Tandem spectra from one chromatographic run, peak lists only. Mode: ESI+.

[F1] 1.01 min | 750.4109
{"productMz": [693.348,695.349,709.381,710.383,711.380,712.381,713.386,750.403], "height": [5.5,3.2,100.0,43.6,53.6,15.8,4.8,3.2]}

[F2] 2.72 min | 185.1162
{"productMz": [101.948,104.000,105.978,113.964,114.950,118.964,119.068,122.965,124.084,127.077,131.086,131.965,133.948,134.961,136.952,139.002,140.051,140.978,141.960,142.122,142.961,143.995,144.977,145.108,145.929,150.023,150.059,155.042,156.964,160.910,166.091,166.988,168.052,180.076,180.988,185.115], "height": [6.2,6.8,6.8,5.6,5.5,5.9,7.9,10.1,6.4,5.8,6.1,6.7,6.7,10.2,5.9,7.4,7.1,7.7,23.7,6.5,7.6,16.9,7.3,7.0,5.9,8.0,5.6,6.1,7.6,5.6,9.5,6.7,6.7,7.9,5.8,100.0]}

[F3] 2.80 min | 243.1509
{"productMz": [99.013,104.059,105.071,112.020,113.099,122.095,122.996,127.071,140.070,144.002,152.065,160.993,162.977,163.061,164.972,165.097,180.983,184.921,186.109,187.054,187.160,193.065,198.002,199.040,199.119,204.112,205.063,211.144,214.063,214.156,224.128,225.059,227.118,241.134,241.162,243.148], "height": [4.2,3.5,24.3,5.4,3.9,5.9,3.8,4.2,4.7,4.0,3.7,3.5,11.1,4.4,4.0,4.1,4.3,3.8,4.5,3.7,5.6,4.2,4.7,4.0,3.9,4.0,3.5,3.8,3.6,5.7,4.3,9.1,3.7,7.3,3.7,100.0]}

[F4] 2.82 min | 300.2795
{"productMz": [101.004,105.072,132.105,137.925,140.144,164.970,171.123,175.944,187.089,195.103,197.118,219.882,220.104,223.134,224.048,235.970,239.074,239.246,244.076,245.112,252.129,256.232,258.044,258.249,267.998,280.098,281.203,282.092,283.085,283.175,285.126,286.214,292.263,298.168,298.227,300.278], "height": [7.0,7.4,6.4,7.1,10.8,7.6,8.0,6.6,6.7,7.3,6.6,6.9,14.1,7.3,8.5,6.7,6.7,8.3,8.5,7.1,7.6,7.8,7.8,6.6,7.8,7.4,7.6,6.7,10.5,9.4,8.5,6.6,7.7,6.7,8.3,100.0]}

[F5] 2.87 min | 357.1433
{"productMz": [81.108,103.057,109.100,139.080,174.048,175.109,188.068,192.151,196.065,209.052,235.154,239.058,240.097,267.077,268.073,277.119,278.078,278.120,279.074,279.196,281.125,297.122,304.161,315.126,318.051,320.070,323.162,325.074,325.115,326.117,339.124,354.927,355.134,355.182,355.278,357.142], "height": [7.2,15.8,8.8,7.6,7.2,7.3,7.6,8.7,9.3,12.5,8.2,7.3,7.6,8.4,8.5,7.3,8.2,7.5,7.3,25.8,13.0,8.2,7.3,7.9,8.5,7.6,9.4,14.2,76.7,19.6,10.7,11.6,11.3,12.4,10.9,100.0]}

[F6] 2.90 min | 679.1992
{"productMz": [176.076,251.097,287.107,288.150,314.134,315.179,343.168,364.100,384.910,389.150,397.094,482.143,519.121,533.138,546.177,561.170,562.197,573.159,589.163,602.172,606.171,607.165,608.201,616.144,618.157,629.163,631.192,654.321,661.182,662.189,671.791,675.152,675.313,676.185,677.195,679.196], "height": [3.8,3.9,3.2,3.0,3.3,3.5,3.0,3.2,3.2,4.4,3.4,3.4,6.0,3.8,4.9,6.0,3.7,4.0,4.0,4.0,5.1,4.9,3.6,4.3,4.5,3.1,3.6,3.3,5.5,3.3,3.2,4.6,3.1,3.5,14.2,100.0]}

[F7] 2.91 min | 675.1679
{"productMz": [257.147,259.085,282.068,300.055,301.173,341.114,353.101,440.246,443.149,451.132,459.085,459.161,463.175,477.174,488.171,491.421,497.844,530.147,537.112,543.155,544.129,545.135,547.582,554.151,558.169,589.158,589.222,598.729,603.179,606.167,615.154,616.137,630.327,648.155,661.186,675.171], "height": [23.2,17.1,17.9,19.4,21.3,17.9,17.9,17.1,17.9,20.2,16.7,16.3,16.7,16.3,18.2,19.4,16.7,17.1,17.5,18.6,38.8,16.7,24.0,28.9,18.6,27.8,17.1,16.7,20.9,35.4,26.6,22.1,17.5,17.9,20.2,100.0]}

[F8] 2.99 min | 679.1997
{"productMz": [105.076,111.049,168.111,203.161,316.116,351.122,362.100,362.225,371.162,374.159,413.169,491.765,517.145,523.073,531.160,544.133,555.156,556.131,560.152,561.142,578.157,585.160,589.167,590.161,604.180,606.165,614.646,618.163,643.184,647.154,661.176,668.874,675.170,676.160,677.177,679.195], "height": [2.1,2.1,2.1,2.3,2.2,2.3,2.2,2.4,5.1,2.5,2.2,2.7,2.7,2.4,5.4,2.9,4.3,2.5,2.6,3.1,2.5,3.1,3.0,2.4,2.8,2.2,2.2,3.9,2.6,2.9,4.6,2.3,7.7,5.0,16.1,100.0]}

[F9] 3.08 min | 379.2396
{"productMz": [103.056,105.068,121.074,131.043,141.049,149.018,150.032,151.122,164.114,168.108,179.140,186.130,189.948,207.131,207.212,218.153,233.105,251.027,252.964,273.069,273.118,277.219,284.112,297.162,301.052,301.176,303.144,304.159,317.147,331.131,333.180,349.159,353.112,359.250,363.195,379.239], "height": [8.0,6.7,6.9,6.3,6.9,7.7,6.1,6.9,9.5,6.1,6.6,7.8,6.7,7.3,8.3,6.6,7.2,6.3,7.2,6.0,6.1,6.7,7.2,6.6,6.4,6.6,6.1,6.7,5.8,7.0,7.0,7.5,7.8,6.7,8.3,100.0]}

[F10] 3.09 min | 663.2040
{"productMz": [244.104,277.142,317.192,420.209,473.147,474.153,486.155,489.108,490.142,491.359,513.150,515.149,517.144,518.147,519.160,520.168,530.142,530.766,531.159,544.162,545.165,561.126,587.180,588.188,590.169,591.179,597.307,604.195,611.147,613.155,614.172,619.209,645.192,647.185,652.585,663.202], "height": [1.7,1.5,1.5,1.5,4.5,1.7,1.9,1.7,1.5,1.6,2.7,1.8,20.2,11.6,4.9,1.5,4.0,1.5,2.9,2.1,3.5,1.7,4.7,2.3,8.5,3.6,1.8,5.8,1.6,2.9,1.5,1.6,2.9,1.7,1.5,100.0]}

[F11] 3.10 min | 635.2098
{"productMz": [98.061,105.074,136.036,156.067,184.093,191.118,201.109,226.120,226.956,305.186,320.166,323.100,350.786,363.149,383.330,436.200,445.187,472.031,489.158,506.202,531.197,531.362,545.169,545.614,546.178,546.418,547.144,558.197,561.836,586.208,591.252,598.193,614.251,632.231,633.378,635.207], "height": [6.2,7.2,5.3,5.5,5.9,6.3,6.4,6.1,6.1,7.0,5.2,7.0,5.1,5.3,5.6,5.1,6.4,5.9,11.5,5.3,5.1,5.2,8.1,7.2,9.3,5.6,7.1,6.5,5.6,5.7,6.2,5.5,6.5,7.0,9.1,100.0]}

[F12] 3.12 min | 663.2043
{"productMz": [149.074,226.950,361.176,399.203,442.140,473.158,474.150,514.162,517.142,518.152,530.163,533.231,575.155,584.675,587.187,589.162,590.170,596.248,597.301,602.163,603.184,604.187,614.167,617.190,620.211,631.165,632.156,632.191,642.190,645.186,654.687,656.914,661.182,661.296,661.314,663.201], "height": [1.8,1.4,1.5,1.5,1.4,2.1,2.0,1.4,11.3,6.6,1.8,1.5,2.0,1.4,3.0,3.3,4.5,1.6,1.6,1.8,2.7,2.1,1.9,1.5,2.0,1.5,1.8,1.5,2.2,2.3,1.6,1.5,4.3,1.9,1.4,100.0]}

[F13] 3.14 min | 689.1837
{"productMz": [157.081,268.174,275.105,326.130,335.108,347.166,361.139,381.144,383.160,394.212,407.191,494.222,509.196,530.160,543.126,544.119,545.138,548.682,554.149,554.190,576.139,577.184,578.166,581.609,597.147,599.815,601.928,604.191,607.223,612.272,615.141,617.165,630.912,641.010,655.301,689.182], "height": [7.7,6.3,6.3,8.7,6.4,6.4,6.4,8.0,6.5,7.2,6.7,6.5,7.1,6.5,24.4,9.5,9.1,6.8,14.2,12.0,6.5,6.8,7.2,6.4,6.9,6.3,7.5,7.3,6.8,6.9,8.8,9.5,7.6,6.3,7.7,100.0]}

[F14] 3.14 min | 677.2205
{"productMz": [125.062,134.096,162.056,180.084,231.149,255.156,314.178,391.218,391.258,397.237,419.243,419.280,473.152,474.155,487.120,512.674,517.142,517.865,518.154,519.146,532.693,547.783,588.189,590.172,596.146,603.172,603.206,604.194,607.228,613.158,621.593,633.235,659.208,664.250,675.166,677.216], "height": [3.3,5.0,3.7,3.4,3.4,3.0,5.0,3.4,3.2,3.2,3.7,3.2,3.4,4.2,3.5,3.1,9.4,3.2,5.5,3.7,3.1,3.2,3.4,4.1,3.4,5.2,3.4,3.2,3.1,3.3,3.3,4.6,5.8,3.1,5.0,100.0]}

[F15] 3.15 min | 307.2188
{"productMz": [105.069,119.049,132.985,135.084,140.050,141.056,142.047,146.998,149.095,157.076,157.111,159.076,160.133,162.974,163.071,163.112,165.098,172.097,194.024,202.155,229.121,233.017,237.875,238.121,253.126,256.063,258.854,262.063,277.083,288.201,290.134,296.097,304.158,305.156,305.257,307.217], "height": [16.7,8.2,9.4,8.7,14.1,7.5,6.5,12.1,7.1,9.9,6.8,6.5,7.7,7.7,7.5,11.2,6.1,6.1,6.6,9.0,5.4,6.3,7.3,6.0,6.8,7.0,7.5,6.6,6.5,6.3,8.3,9.0,6.8,12.1,10.5,100.0]}

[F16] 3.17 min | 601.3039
{"productMz": [100.113,137.050,184.059,213.115,247.036,253.142,295.176,303.132,323.172,347.054,348.093,371.181,424.187,468.250,487.731,525.995,528.270,529.277,541.284,543.474,553.158,555.262,557.202,557.266,558.178,577.843,582.536,585.740,587.133,589.831,591.742,596.205,598.323,599.291,599.376,601.302], "height": [5.5,7.5,5.7,5.9,5.5,4.9,5.3,5.5,5.3,4.8,7.7,5.3,5.5,5.8,5.4,5.4,8.6,6.4,12.0,5.1,5.3,6.6,5.2,6.3,5.6,5.7,5.4,5.1,4.9,5.2,6.5,6.0,5.1,10.2,7.6,100.0]}

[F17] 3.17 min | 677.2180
{"productMz": [122.104,134.095,207.103,215.101,217.140,224.090,280.886,281.140,286.181,293.070,371.036,375.180,403.181,440.681,448.663,469.135,507.182,517.144,555.172,556.125,559.199,560.214,569.249,576.146,579.150,589.174,596.822,602.180,608.082,627.203,634.226,649.186,651.204,663.373,675.314,677.217], "height": [8.7,8.0,8.9,9.9,10.4,8.2,9.9,8.3,9.1,8.2,9.1,8.0,8.2,9.3,9.7,8.3,13.3,14.4,9.9,8.2,10.4,8.9,8.2,8.7,8.3,8.3,8.5,8.2,8.7,8.2,9.5,12.3,8.0,14.4,12.1,100.0]}

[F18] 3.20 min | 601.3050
{"productMz": [109.076,204.070,220.101,221.091,242.196,266.970,267.963,289.118,333.166,340.148,355.203,359.182,383.089,424.144,435.939,455.667,456.156,456.254,457.513,469.250,483.123,483.235,497.254,498.269,528.267,541.286,566.205,567.541,570.273,571.816,580.208,580.664,584.219,598.247,599.290,601.302], "height": [4.3,4.0,3.5,3.9,3.7,3.4,4.2,4.7,3.8,3.6,4.0,4.1,3.5,3.4,3.7,4.0,3.6,4.8,4.0,6.1,4.9,8.4,7.8,5.7,5.5,8.1,4.2,3.7,7.3,4.6,3.5,3.6,3.5,4.7,14.1,100.0]}

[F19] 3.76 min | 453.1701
{"productMz": [122.099,128.058,146.064,146.095,161.097,177.012,177.068,198.070,214.911,220.940,253.113,258.877,259.976,264.126,270.170,271.172,276.193,306.108,323.097,323.863,338.905,345.084,356.975,360.160,369.192,385.217,387.120,389.312,410.685,413.978,431.082,433.155,436.257,446.158,450.214,453.170], "height": [7.8,5.9,6.3,5.3,5.9,7.8,6.6,7.4,5.3,5.4,5.3,6.7,7.0,7.5,6.4,7.4,5.3,7.0,7.0,5.3,5.5,5.5,7.6,8.0,6.2,6.7,6.0,5.7,6.0,6.7,6.3,5.9,5.3,5.9,7.1,100.0]}

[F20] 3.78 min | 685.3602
{"productMz": [135.100,211.155,223.090,286.134,298.197,320.164,321.168,323.075,324.024,408.252,409.211,410.211,419.214,433.261,455.263,476.254,476.357,494.260,495.276,496.801,499.799,512.223,519.192,535.158,563.182,569.224,580.198,585.117,595.216,599.203,605.257,614.927,625.180,632.237,681.389,685.358], "height": [11.5,12.4,12.9,12.2,10.8,58.7,10.4,9.4,10.4,10.4,100.0,16.1,10.8,9.7,10.1,35.9,10.8,32.0,17.1,9.2,9.2,11.5,10.6,10.4,10.1,10.1,11.1,10.1,16.1,9.7,9.7,9.9,14.5,10.4,9.2,94.2]}

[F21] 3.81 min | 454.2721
{"productMz": [105.072,114.057,134.058,134.098,152.063,180.054,189.095,218.059,225.157,264.136,270.189,274.063,278.104,290.116,298.180,299.184,303.131,303.890,309.078,351.177,355.889,369.218,371.227,373.166,374.097,378.115,382.263,389.189,404.721,415.190,416.273,421.654,428.128,449.097,452.723,454.267], "height": [27.6,22.4,20.7,100.0,27.6,28.7,22.4,26.4,24.7,23.0,25.3,26.4,33.9,34.5,91.4,45.4,32.2,21.8,21.8,25.3,30.5,39.1,28.7,25.3,21.8,24.1,24.1,27.0,29.9,23.0,24.7,33.3,30.5,22.4,24.1,52.9]}

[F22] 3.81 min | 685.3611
{"productMz": [134.098,140.053,156.076,164.107,193.032,194.037,269.960,271.066,290.171,290.208,298.181,320.163,321.169,337.189,357.686,363.217,366.971,409.210,410.215,411.215,437.197,476.253,482.129,485.215,494.264,495.270,507.309,581.219,586.259,633.238,653.282,657.174,668.786,682.874,683.433,685.356], "height": [8.0,5.2,4.2,4.7,4.1,4.4,4.0,4.9,7.1,4.7,13.8,37.3,7.9,9.7,4.3,4.2,5.5,51.5,39.5,9.7,7.3,15.5,4.7,4.2,35.5,5.9,7.9,4.3,4.1,4.2,4.3,4.8,4.7,4.9,4.7,100.0]}

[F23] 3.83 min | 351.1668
{"productMz": [97.970,105.072,114.062,134.098,137.057,149.085,163.007,164.107,166.032,170.085,173.023,175.044,176.076,179.054,193.058,193.101,214.990,224.100,227.112,235.114,238.121,246.110,257.112,262.125,272.149,293.131,308.251,316.204,329.164,331.174,336.695,344.167,344.666,349.183,349.241,351.165], "height": [4.3,5.0,4.5,5.0,7.3,4.3,4.3,67.5,4.4,5.6,5.3,4.4,4.3,5.1,4.3,4.4,4.6,7.1,4.6,4.6,5.0,6.2,5.1,9.1,5.8,4.4,6.9,4.3,5.8,5.7,4.6,6.0,5.3,16.6,5.1,100.0]}

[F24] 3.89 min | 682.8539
{"productMz": [209.072,273.016,298.176,298.994,299.175,320.163,337.189,350.984,364.999,366.872,367.295,402.274,409.210,410.213,411.212,412.829,419.932,420.234,432.266,432.778,454.269,476.251,477.252,492.213,494.261,495.266,496.158,502.331,504.348,505.981,520.340,523.732,571.111,620.194,632.072,682.852], "height": [4.2,4.6,17.8,3.8,4.7,17.9,5.3,4.4,3.5,5.1,3.5,5.0,82.5,17.6,3.6,3.6,3.8,3.9,10.8,3.6,6.0,39.0,9.3,3.6,100.0,30.5,4.1,7.1,3.8,3.8,5.3,4.0,3.7,4.3,3.7,5.6]}

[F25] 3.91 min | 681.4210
{"productMz": [134.095,164.117,208.081,232.101,268.067,298.178,299.188,320.162,337.183,354.104,361.248,363.199,369.208,377.121,407.240,409.210,409.375,410.217,432.259,433.259,438.214,454.267,455.267,458.355,476.249,494.258,495.262,522.180,530.807,562.284,585.122,589.661,613.348,678.212,679.399,681.416], "height": [15.3,4.0,3.2,3.8,4.5,23.0,8.7,37.4,7.8,3.3,3.6,5.7,3.2,3.1,3.8,100.0,4.3,11.7,10.3,4.5,4.4,8.8,3.9,3.5,16.1,17.4,5.9,3.3,3.2,3.4,3.1,3.1,3.2,4.1,6.4,5.5]}

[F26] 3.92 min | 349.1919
{"productMz": [91.113,108.057,112.011,121.062,124.078,134.063,134.097,149.088,150.999,151.095,164.107,165.113,169.000,169.028,172.059,173.112,175.042,188.041,190.019,190.110,199.096,199.951,206.080,223.881,231.915,252.070,262.134,266.115,276.086,318.159,324.133,325.121,328.164,336.136,337.148], "height": [13.5,11.6,9.6,18.9,9.6,30.5,12.0,13.1,9.6,9.8,100.0,16.3,13.0,11.2,9.4,8.8,12.7,9.4,10.8,10.2,10.8,9.0,17.9,9.6,9.4,10.4,20.7,9.0,10.2,10.4,9.4,9.6,8.8,11.6,9.6]}

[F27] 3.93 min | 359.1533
{"productMz": [121.066,123.011,140.068,140.091,149.095,158.969,164.105,172.077,190.112,199.014,201.002,210.111,246.111,264.990,275.132,279.196,285.141,298.100,298.970,299.106,316.130,336.150,336.651,337.157,345.156,345.654,346.163,348.728,350.143,351.114,357.206,359.151], "height": [13.3,12.2,35.0,11.1,11.1,10.9,36.3,14.8,11.1,11.5,12.2,29.6,11.1,12.4,11.7,12.4,14.8,10.9,10.9,13.7,12.4,24.4,11.3,14.3,13.3,12.8,10.9,10.9,24.6,11.3,20.9,100.0]}

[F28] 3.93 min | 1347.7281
{"productMz": [134.095,298.179,325.678,433.205,454.272,476.255,477.274,494.265,495.267,496.258,627.447,664.152,679.260,684.978,685.262,685.358,686.362,687.365,688.375,689.799,707.332,908.541,913.605,1080.171,1215.468,1256.643,1295.899], "height": [6.6,8.6,5.5,4.9,9.2,15.7,5.6,14.8,10.3,5.9,6.5,5.2,5.9,5.4,6.1,100.0,22.1,10.0,5.6,5.4,13.7,5.2,5.1,5.8,5.6,6.3,4.9]}

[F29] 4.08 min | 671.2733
{"productMz": [125.096,153.093,173.196,179.993,238.178,266.176,267.179,268.177,270.222,346.709,379.259,380.259,381.269,384.094,401.242,427.219,492.337,493.347,525.245,526.247,536.205,536.282,553.241,554.245,555.237,584.258,585.273,589.565,591.828,597.246,605.801,609.397,611.250,630.716,669.258,671.270], "height": [17.0,8.4,4.6,4.0,16.6,93.9,24.4,5.8,4.2,4.2,65.3,18.4,3.8,4.0,3.9,4.0,16.8,4.8,20.4,7.4,4.1,5.0,13.9,22.8,4.1,9.3,4.0,4.5,4.3,4.0,4.2,4.5,12.8,4.1,6.5,100.0]}

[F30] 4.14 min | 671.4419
{"productMz": [125.097,153.092,163.056,196.132,238.183,239.183,264.181,266.175,267.180,268.178,357.069,379.258,380.262,381.265,408.119,417.102,428.839,475.163,490.138,492.338,493.090,494.361,503.205,520.363,534.376,536.199,556.223,567.208,567.246,584.261,585.320,587.334,616.235,631.216,647.202,652.723], "height": [47.9,34.7,8.0,6.8,29.8,32.7,9.1,100.0,31.8,11.8,8.1,87.0,25.2,6.6,6.9,8.5,7.4,6.6,6.8,28.2,6.8,8.1,6.3,8.6,7.1,9.0,7.6,9.3,6.9,9.3,6.8,6.3,8.8,6.6,6.4,6.8]}

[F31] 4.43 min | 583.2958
{"productMz": [120.065,176.031,202.141,226.957,243.964,266.177,303.027,315.197,331.236,361.040,390.876,394.218,394.276,426.154,440.213,462.066,464.195,467.825,492.245,494.236,495.232,505.274,521.922,522.176,528.512,531.142,534.712,537.200,542.203,565.279,566.284,567.294,567.346,581.351,581.766,583.290], "height": [9.8,11.1,8.0,9.6,10.2,9.0,7.9,10.2,8.4,8.0,12.6,8.0,8.2,7.9,8.2,8.4,8.6,8.2,18.8,8.4,10.2,8.8,8.6,8.6,8.2,9.2,9.2,8.8,8.8,13.0,19.7,9.4,8.4,15.7,8.8,100.0]}

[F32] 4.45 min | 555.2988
{"productMz": [125.035,140.055,251.176,341.125,421.240,425.187,431.119,435.219,438.258,445.658,446.245,451.252,452.258,461.267,474.244,477.735,479.217,480.252,490.257,491.244,497.138,505.256,507.283,508.234,510.264,518.142,522.727,523.266,524.270,525.272,525.419,526.688,527.278,538.295,547.284,555.298], "height": [3.2,5.5,3.5,3.2,4.7,3.5,3.5,4.8,4.4,3.3,3.2,3.6,3.8,3.8,3.3,3.6,3.9,4.7,5.1,4.5,3.4,4.6,3.7,3.3,7.9,4.3,3.6,14.0,7.2,5.2,3.6,3.6,3.7,3.3,3.9,100.0]}

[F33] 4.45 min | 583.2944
{"productMz": [154.089,157.078,225.068,226.952,315.200,393.067,399.028,407.734,421.240,435.248,438.240,442.893,455.217,475.975,479.250,491.233,492.251,493.254,495.243,503.870,506.259,510.268,511.270,512.268,524.290,537.200,539.689,554.242,555.256,563.182,565.144,565.279,566.275,567.284,581.321,583.294], "height": [5.8,5.7,4.6,4.6,5.3,6.5,5.8,5.0,7.9,5.5,4.9,7.0,4.6,6.2,5.4,4.3,33.5,5.7,4.5,5.8,4.8,15.0,5.4,5.2,5.2,4.5,5.5,6.5,5.3,5.4,5.4,14.3,9.5,9.2,4.5,100.0]}

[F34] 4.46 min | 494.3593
{"productMz": [53.984,96.088,107.089,140.070,146.071,159.937,189.093,201.994,204.955,221.200,222.187,250.180,250.249,251.138,251.187,252.181,268.186,277.093,299.945,322.056,341.140,349.167,356.201,358.956,361.195,363.269,364.254,381.268,414.003,439.136,446.120,453.054,456.266,465.770,492.141,494.353], "height": [5.2,5.5,5.2,4.9,4.6,4.6,5.0,4.7,5.2,5.3,8.8,100.0,5.5,4.7,19.7,10.4,4.6,5.0,5.5,5.3,5.0,5.3,6.1,6.4,4.4,17.7,5.8,4.9,5.4,5.3,7.9,5.4,5.5,4.7,6.5,8.2]}

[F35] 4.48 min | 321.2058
{"productMz": [105.070,105.089,107.968,119.085,128.051,142.125,155.863,157.997,160.131,181.843,205.020,210.052,211.094,215.118,216.121,217.152,231.209,239.893,245.187,250.993,261.087,261.187,262.859,263.918,277.152,278.210,281.213,282.111,285.138,289.177,303.245,314.173,319.133,319.178,319.226,321.205], "height": [10.2,5.3,4.9,5.7,4.8,5.5,4.1,6.0,4.5,5.0,4.8,3.9,4.3,4.7,5.3,5.1,5.1,4.4,7.5,6.0,4.1,12.1,4.0,5.9,4.3,4.0,3.9,4.5,6.0,7.3,4.3,4.8,5.3,46.9,15.2,100.0]}

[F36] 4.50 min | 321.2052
{"productMz": [106.078,160.131,185.132,215.983,221.129,229.174,245.150,245.189,261.182,275.056,277.109,277.975,283.105,291.182,301.228,303.235,306.770,308.103,319.060,319.135,319.182,319.222,321.204], "height": [4.7,4.3,3.9,4.3,4.3,4.0,3.8,6.9,14.0,7.3,4.1,4.0,4.1,4.7,4.4,4.0,4.0,4.2,3.8,4.5,24.1,10.5,100.0]}

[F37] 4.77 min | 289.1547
{"productMz": [98.097,109.113,128.071,135.128,137.101,138.836,139.141,149.129,160.136,183.039,186.959,188.787,189.033,208.940,211.126,215.092,217.108,220.934,225.164,231.961,233.094,246.110,247.067,255.952,271.929,273.218,275.175,275.750,286.268,286.305,287.070,287.111,287.190,289.155], "height": [9.7,9.5,8.7,11.5,8.1,8.9,7.7,6.9,13.4,10.9,6.9,9.5,9.5,9.1,7.7,7.1,8.3,9.5,7.3,8.7,32.6,7.7,7.9,13.2,7.3,12.5,8.1,8.1,7.9,7.3,8.9,7.1,5.3,100.0]}

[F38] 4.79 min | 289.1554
{"productMz": [106.086,113.063,113.092,116.107,118.966,135.003,140.107,144.119,145.079,156.888,157.887,158.117,160.137,161.087,173.157,177.032,178.942,198.140,213.068,225.098,229.102,230.895,233.090,234.099,241.177,248.909,258.060,267.757,269.166,273.215,287.094,287.132,287.195,287.316,289.153], "height": [6.1,8.6,6.1,6.3,6.4,5.2,7.9,7.7,8.0,5.8,5.7,7.6,7.0,6.0,8.4,6.3,6.0,6.8,6.1,6.4,6.0,7.6,28.4,6.0,7.6,6.8,6.0,6.3,6.5,4.4,5.4,5.8,5.1,9.6,100.0]}

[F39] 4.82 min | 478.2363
{"productMz": [105.066,170.111,176.110,196.136,198.114,252.186,255.096,318.232,335.903,336.282,337.137,342.114,343.135,343.234,345.128,351.051,363.187,364.106,364.288,369.140,381.194,397.213,398.940,399.871,413.217,432.803,439.903,457.304,458.249,461.741,463.363,468.251,471.677,475.189,476.358,478.234], "height": [3.3,3.9,4.2,3.7,4.8,3.8,3.7,5.1,4.9,3.6,4.2,3.7,3.8,3.5,4.1,3.3,4.1,3.4,3.8,3.4,5.0,4.0,4.3,3.6,3.9,3.3,3.8,4.7,3.3,3.4,3.4,4.0,3.6,3.3,3.4,100.0]}

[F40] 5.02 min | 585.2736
{"productMz": [179.060,208.101,278.207,335.217,341.121,361.127,369.212,371.119,380.254,381.182,426.199,430.132,439.211,447.243,482.208,482.991,484.790,485.211,495.293,497.211,498.208,504.773,509.344,512.234,515.258,519.682,523.860,531.173,532.197,537.827,546.669,567.246,582.297,582.372,583.273,585.272], "height": [4.4,5.1,5.0,5.2,4.7,4.3,4.4,5.0,5.5,4.4,4.9,4.9,7.9,4.9,4.9,4.8,4.8,6.2,4.6,4.4,7.8,4.4,4.4,7.6,4.6,5.8,5.2,4.6,4.7,4.4,4.7,4.6,8.0,5.2,6.2,100.0]}

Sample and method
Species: Cyanobacteria
Instrument: maXis
Preparation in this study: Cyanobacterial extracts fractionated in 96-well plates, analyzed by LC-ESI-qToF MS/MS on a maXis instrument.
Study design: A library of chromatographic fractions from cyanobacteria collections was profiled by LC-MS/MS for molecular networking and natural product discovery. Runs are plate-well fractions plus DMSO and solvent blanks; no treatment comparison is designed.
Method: LC-ESI-qToF MS/MS, maXis
Title: Cyanobacteria
